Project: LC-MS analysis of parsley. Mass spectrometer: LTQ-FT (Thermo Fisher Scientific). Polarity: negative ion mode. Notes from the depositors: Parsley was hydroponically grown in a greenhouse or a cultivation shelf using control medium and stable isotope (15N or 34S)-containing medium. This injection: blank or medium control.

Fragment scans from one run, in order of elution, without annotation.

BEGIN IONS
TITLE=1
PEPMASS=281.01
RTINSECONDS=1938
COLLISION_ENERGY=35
237.00 100
235.22 16
281.01 4
193.12 4
237.65 2
END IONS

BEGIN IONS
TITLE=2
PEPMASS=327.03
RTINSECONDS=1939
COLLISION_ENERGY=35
281.09 100
231.08 8
282.89 3
234.94 3
END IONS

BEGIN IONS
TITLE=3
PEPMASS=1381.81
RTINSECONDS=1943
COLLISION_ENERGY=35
1365.90 100
END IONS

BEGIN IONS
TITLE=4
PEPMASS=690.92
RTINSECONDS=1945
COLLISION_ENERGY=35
644.83 100
644.07 57
667.82 53
681.41 17
654.79 13
672.47 12
END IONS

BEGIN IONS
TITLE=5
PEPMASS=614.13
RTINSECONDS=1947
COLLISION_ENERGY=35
557.89 100
450.05 96
614.18 71
567.67 69
521.84 34
478.09 33
586.11 33
575.87 32
501.96 28
566.93 11
596.00 10
306.08 9
END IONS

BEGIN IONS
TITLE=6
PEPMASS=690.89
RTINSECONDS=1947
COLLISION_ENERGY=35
660.41 100
673.12 97
620.68 79
645.65 49
690.96 16
END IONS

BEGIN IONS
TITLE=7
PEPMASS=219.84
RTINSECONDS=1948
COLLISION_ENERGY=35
201.59 100
175.94 7
175.12 6
202.29 6
183.95 6
204.74 5
219.76 5
192.05 3
210.91 2
END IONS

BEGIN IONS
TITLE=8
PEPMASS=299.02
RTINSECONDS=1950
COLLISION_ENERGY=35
253.03 100
281.07 6
282.92 5
254.97 3
END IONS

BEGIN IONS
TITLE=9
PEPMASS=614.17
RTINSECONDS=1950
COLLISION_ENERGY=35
595.94 100
607.30 46
569.10 41
428.46 31
567.70 31
552.96 28
570.95 22
547.27 21
544.22 19
304.89 17
542.32 17
371.92 13
524.77 9
END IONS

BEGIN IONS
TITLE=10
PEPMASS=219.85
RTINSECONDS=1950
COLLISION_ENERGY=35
201.59 100
175.87 6
219.74 6
204.85 5
174.00 2
END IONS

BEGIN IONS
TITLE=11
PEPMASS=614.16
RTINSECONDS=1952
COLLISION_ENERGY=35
567.66 100
604.43 89
595.76 36
598.75 30
584.76 26
596.85 17
586.72 13
600.02 12
483.45 9
569.11 7
569.95 7
568.32 6
570.73 5
428.58 3
END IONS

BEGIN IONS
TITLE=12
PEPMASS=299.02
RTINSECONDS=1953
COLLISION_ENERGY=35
253.12 100
268.92 6
255.11 4
281.15 4
263.08 3
206.94 2
END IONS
